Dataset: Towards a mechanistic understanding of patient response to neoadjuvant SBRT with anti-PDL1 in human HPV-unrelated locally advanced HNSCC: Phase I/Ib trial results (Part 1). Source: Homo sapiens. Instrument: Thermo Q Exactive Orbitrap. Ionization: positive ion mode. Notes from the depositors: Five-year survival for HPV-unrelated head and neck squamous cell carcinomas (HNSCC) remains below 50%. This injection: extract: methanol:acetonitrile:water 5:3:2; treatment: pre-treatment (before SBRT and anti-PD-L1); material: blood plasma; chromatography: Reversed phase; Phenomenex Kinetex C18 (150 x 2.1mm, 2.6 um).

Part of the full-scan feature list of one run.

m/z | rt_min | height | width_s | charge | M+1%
290.268 | 1.99 | 4.3e4 | 3 | - | -
352.792 | 1.99 | 4.1e4 | 3 | - | -
137.065 | 1.99 | 3.9e4 | 5 | - | -
572.370 | 1.99 | 3.9e4 | 6 | - | -
224.128 | 1.99 | 3.8e4 | 3 | - | -
548.360 | 1.99 | 3.5e4 | 5 | - | -
502.084 | 1.99 | 3.5e4 | 4 | - | -
272.258 | 1.99 | 3.3e4 | 5 | - | -
329.771 | 1.99 | 3.3e4 | 2 | - | -
247.133 | 1.99 | 3.1e4 | 2 | - | -
813.617 | 1.99 | 3.0e4 | 5 | - | -
225.148 | 1.99 | 3.0e4 | 2 | - | -
243.159 | 1.99 | 2.9e4 | 3 | - | -
391.283 | 1.99 | 2.8e4 | 3 | - | -
386.289 | 1.99 | 2.8e4 | 2 | - | -
730.592 | 1.99 | 2.7e4 | 5 | - | -
112.051 | 1.99 | 2.6e4 | 3 | - | -
83.040 | 1.99 | 1.3e5 | 5 | - | -
356.279 | 1.99 | 4.6e4 | 3 | - | -
156.042 | 1.99 | 3.9e4 | 3 | - | -
81.018 | 1.99 | 3.5e4 | 6 | - | -
277.128 | 2.00 | 1.0e5 | 4 | - | -
342.779 | 2.00 | 6.0e4 | 2 | - | -
99.081 | 2.00 | 5.4e4 | 4 | - | -
163.112 | 2.00 | 5.1e4 | 4 | - | -
242.284 | 2.00 | 3.8e4 | 3 | - | -
124.076 | 2.00 | 2.3e4 | 2 | - | -
125.060 | 2.00 | 2.3e4 | 3 | - | -
225.185 | 2.00 | 2.3e4 | 4 | - | -
502.292 | 2.01 | 1.7e5 | 8 | - | -
230.248 | 2.01 | 1.6e5 | 6 | 1 | 14
307.028 | 2.01 | 8.4e4 | 4 | - | -
331.247 | 2.01 | 6.6e4 | 4 | - | -
309.025 | 2.01 | 6.2e4 | 4 | - | -
197.165 | 2.01 | 4.3e4 | 3 | - | -
478.332 | 2.01 | 3.8e4 | 3 | - | -
338.341 | 2.01 | 3.1e4 | 5 | - | -
282.279 | 2.01 | 3.1e4 | 3 | - | -
237.872 | 2.01 | 3.0e4 | 3 | - | -
511.358 | 2.01 | 2.8e4 | 2 | - | -
369.282 | 2.01 | 2.7e4 | 3 | - | -
706.537 | 2.01 | 2.4e4 | 4 | - | -
221.153 | 2.01 | 2.3e4 | 2 | - | -
754.536 | 2.01 | 2.2e4 | 4 | - | -
777.609 | 2.01 | 2.0e4 | 4 | - | -
410.081 | 2.01 | 1.8e4 | 2 | - | -
269.107 | 2.01 | 1.7e4 | 3 | - | -
525.331 | 2.01 | 7.5e4 | 4 | - | -
408.084 | 2.01 | 5.4e4 | 4 | - | -
801.617 | 2.01 | 4.8e4 | 8 | - | -
241.074 | 2.01 | 1.5e4 | 3 | - | -
146.980 | 2.02 | 2.3e5 | 2 | - | -
344.279 | 2.02 | 2.3e5 | 4 | 1 | 21
212.020 | 2.02 | 1.2e5 | 3 | - | -
217.104 | 2.02 | 1.0e5 | 2 | - | -
534.295 | 2.02 | 8.1e4 | 10 | 1 | 34
163.075 | 2.02 | 5.6e4 | 3 | - | -
455.295 | 2.02 | 5.3e4 | 3 | - | -
108.081 | 2.02 | 3.8e4 | 5 | - | -
792.589 | 2.02 | 3.2e4 | 3 | - | -
809.647 | 2.02 | 2.8e4 | 3 | - | -
136.022 | 2.02 | 2.8e4 | 3 | - | -
801.581 | 2.02 | 2.6e4 | 4 | - | -
483.327 | 2.02 | 2.4e4 | 4 | - | -
322.259 | 2.02 | 2.2e4 | 3 | - | -
139.988 | 2.02 | 2.2e4 | 3 | - | -
479.296 | 2.02 | 2.2e4 | 3 | - | -
836.611 | 2.02 | 2.1e4 | 3 | - | -
817.575 | 2.02 | 1.9e4 | 4 | - | -
552.402 | 2.02 | 1.8e4 | 3 | - | -
254.247 | 2.03 | 1.1e5 | 5 | - | -
812.613 | 2.03 | 5.9e4 | 9 | - | -
239.127 | 2.03 | 3.1e4 | 3 | - | -
423.288 | 2.03 | 2.5e4 | 3 | - | -
156.065 | 2.03 | 1.9e4 | 2 | - | -
82.639 | 2.03 | 1.3e5 | 2 | - | -
764.597 | 2.03 | 3.8e4 | 7 | - | -
86.061 | 2.03 | 3.7e4 | 4 | - | -
833.586 | 2.03 | 3.0e4 | 7 | - | -
157.122 | 2.03 | 2.7e4 | 2 | - | -
794.566 | 2.03 | 2.4e4 | 5 | - | -
369.351 | 2.03 | 2.3e4 | 4 | - | -
830.565 | 2.03 | 2.0e4 | 7 | - | -
744.585 | 2.03 | 1.8e4 | 2 | - | -
798.597 | 2.03 | 1.8e4 | 5 | - | -
247.097 | 2.03 | 1.7e4 | 5 | - | -
236.149 | 2.03 | 1.5e4 | 3 | - | -
766.572 | 2.04 | 2.5e4 | 5 | - | -
814.629 | 2.04 | 1.6e4 | 2 | - | -
526.292 | 2.05 | 2.8e5 | 5 | 1 | 32
454.292 | 2.05 | 2.0e5 | 4 | - | -
269.258 | 2.05 | 1.6e5 | 2 | 1 | 18
225.060 | 2.05 | 1.1e5 | 3 | - | -
264.090 | 2.05 | 1.0e5 | 2 | - | -
804.550 | 2.05 | 1.0e5 | 5 | 1 | 51
109.065 | 2.05 | 6.2e4 | 1 | - | -
229.180 | 2.05 | 5.1e4 | 3 | - | -
177.164 | 2.05 | 5.0e4 | 1 | - | -
193.159 | 2.05 | 4.9e4 | 3 | - | -
273.253 | 2.05 | 4.4e4 | 3 | - | -
246.152 | 2.05 | 3.7e4 | 3 | - | -
175.148 | 2.05 | 3.6e4 | 3 | - | -
223.169 | 2.05 | 3.6e4 | 4 | - | -
250.177 | 2.05 | 3.4e4 | 2 | - | -
224.067 | 2.05 | 3.4e4 | 2 | - | -
195.174 | 2.05 | 3.2e4 | 3 | - | -
358.295 | 2.05 | 3.0e4 | 2 | - | -
330.246 | 2.05 | 2.9e4 | 2 | - | -
240.196 | 2.05 | 2.7e4 | 1 | - | -
394.295 | 2.05 | 2.6e4 | 2 | - | -
248.128 | 2.05 | 2.1e4 | 1 | - | -
214.253 | 2.05 | 2.1e4 | 2 | - | -
796.523 | 2.05 | 2.0e4 | 3 | - | -
151.062 | 2.05 | 1.8e4 | 3 | - | -
484.092 | 2.05 | 1.6e4 | 2 | - | -
367.991 | 2.05 | 1.5e4 | 2 | - | -
337.014 | 2.05 | 1.3e4 | 1 | - | -
432.310 | 2.05 | 1.0e5 | 4 | 1 | 37
414.299 | 2.05 | 4.8e4 | 4 | - | -
83.082 | 2.05 | 4.7e4 | 4 | - | -
283.238 | 2.05 | 3.0e4 | 4 | - | -
463.232 | 2.05 | 2.6e4 | 4 | - | -
294.227 | 2.05 | 1.7e4 | 5 | - | -
358.282 | 2.05 | 1.1e4 | 3 | - | -
103.956 | 2.07 | 6.3e3 | 3 | - | -
450.321 | 2.08 | 2.2e5 | 4 | 1 | 29
268.263 | 2.08 | 5.8e4 | 5 | - | -
251.127 | 2.08 | 2.3e4 | 4 | - | -
105.111 | 2.08 | 2.1e4 | 2 | - | -
396.310 | 2.08 | 1.2e4 | 3 | - | -
381.259 | 2.08 | 8.0e3 | 5 | - | -
267.195 | 2.08 | 6.5e3 | 3 | - | -
279.093 | 2.09 | 2.1e5 | 4 | - | -
327.008 | 2.09 | 3.4e4 | 2 | - | -
593.333 | 2.09 | 2.1e4 | 3 | - | -
311.185 | 2.09 | 1.9e4 | 3 | - | -
424.079 | 2.09 | 1.7e4 | 3 | - | -
331.002 | 2.09 | 1.3e4 | 3 | - | -
270.315 | 2.09 | 1.1e4 | 3 | - | -
242.211 | 2.09 | 9.7e3 | 3 | - | -
656.225 | 2.09 | 7.4e3 | 3 | - | -
329.005 | 2.09 | 4.2e4 | 2 | - | -
192.138 | 2.09 | 2.5e4 | 4 | - | -
282.279 | 2.09 | 2.3e4 | 7 | - | -
302.305 | 2.09 | 2.2e4 | 3 | - | -
129.139 | 2.09 | 1.4e4 | 4 | - | -
255.206 | 2.09 | 1.3e4 | 4 | - | -
798.536 | 2.09 | 1.3e4 | 4 | - | -
824.555 | 2.09 | 1.1e4 | 7 | - | -
112.896 | 2.09 | 1.1e4 | 3 | - | -
375.289 | 2.09 | 9.9e3 | 2 | - | -
322.259 | 2.09 | 8.5e3 | 4 | - | -
251.000 | 2.09 | 7.5e3 | 2 | - | -
241.104 | 2.09 | 7.1e3 | 7 | - | -
226.180 | 2.09 | 7.0e3 | 3 | - | -
226.199 | 2.09 | 6.7e3 | 6 | - | -
174.149 | 2.09 | 6.3e3 | 7 | - | -
140.069 | 2.09 | 6.0e3 | 3 | - | -
305.222 | 2.10 | 3.0e4 | 3 | - | -
387.192 | 2.10 | 2.8e4 | 3 | - | -
177.054 | 2.10 | 1.4e4 | 3 | - | -
300.289 | 2.10 | 1.0e4 | 3 | - | -
258.206 | 2.10 | 8.3e3 | 2 | - | -
330.227 | 2.10 | 7.4e3 | 4 | - | -
460.269 | 2.12 | 2.4e5 | 3 | 1 | 28
432.238 | 2.12 | 1.9e5 | 3 | 1 | 27
225.196 | 2.12 | 5.0e4 | 6 | - | -
453.167 | 2.12 | 2.8e4 | 4 | - | -
295.190 | 2.12 | 2.5e4 | 2 | - | -
417.217 | 2.12 | 1.5e4 | 4 | - | -
438.196 | 2.12 | 1.1e4 | 5 | - | -
488.300 | 2.12 | 9.5e3 | 3 | - | -
249.206 | 2.12 | 6.9e3 | 2 | - | -
372.310 | 2.12 | 3.4e4 | 4 | 1 | 20
119.086 | 2.12 | 3.2e4 | 5 | - | -
422.326 | 2.12 | 1.1e4 | 3 | - | -
96.922 | 2.12 | 7.0e3 | 5 | - | -
114.075 | 2.13 | 9.6e3 | 3 | - | -
172.169 | 2.14 | 1.6e4 | 6 | - | -
183.174 | 2.14 | 6.9e3 | 7 | - | -
716.521 | 2.14 | 4.8e3 | 4 | - | -
304.299 | 2.15 | 5.3e4 | 3 | 1 | 26
437.193 | 2.15 | 4.6e4 | 5 | - | -
281.138 | 2.15 | 1.9e4 | 5 | - | -
585.270 | 2.15 | 9.1e3 | 2 | - | -
213.196 | 2.15 | 7.8e3 | 3 | - | -
795.571 | 2.15 | 6.8e3 | 11 | - | -
179.106 | 2.15 | 6.6e3 | 2 | - | -
201.185 | 2.15 | 6.4e3 | 3 | - | -
81.071 | 2.15 | 5.1e3 | 4 | - | -
212.201 | 2.16 | 1.5e5 | 3 | 1 | 13
258.279 | 2.16 | 1.1e4 | 3 | - | -
296.294 | 2.16 | 9.0e3 | 8 | - | -
297.075 | 2.16 | 7.4e3 | 2 | - | -
155.107 | 2.16 | 4.9e3 | 2 | - | -
778.534 | 2.16 | 4.6e3 | 3 | - | -
398.326 | 2.17 | 4.0e4 | 3 | - | -
256.227 | 2.17 | 1.7e4 | 3 | - | -
256.299 | 2.18 | 1.4e5 | 3 | 1 | 20
302.232 | 2.18 | 1.1e4 | 3 | - | -
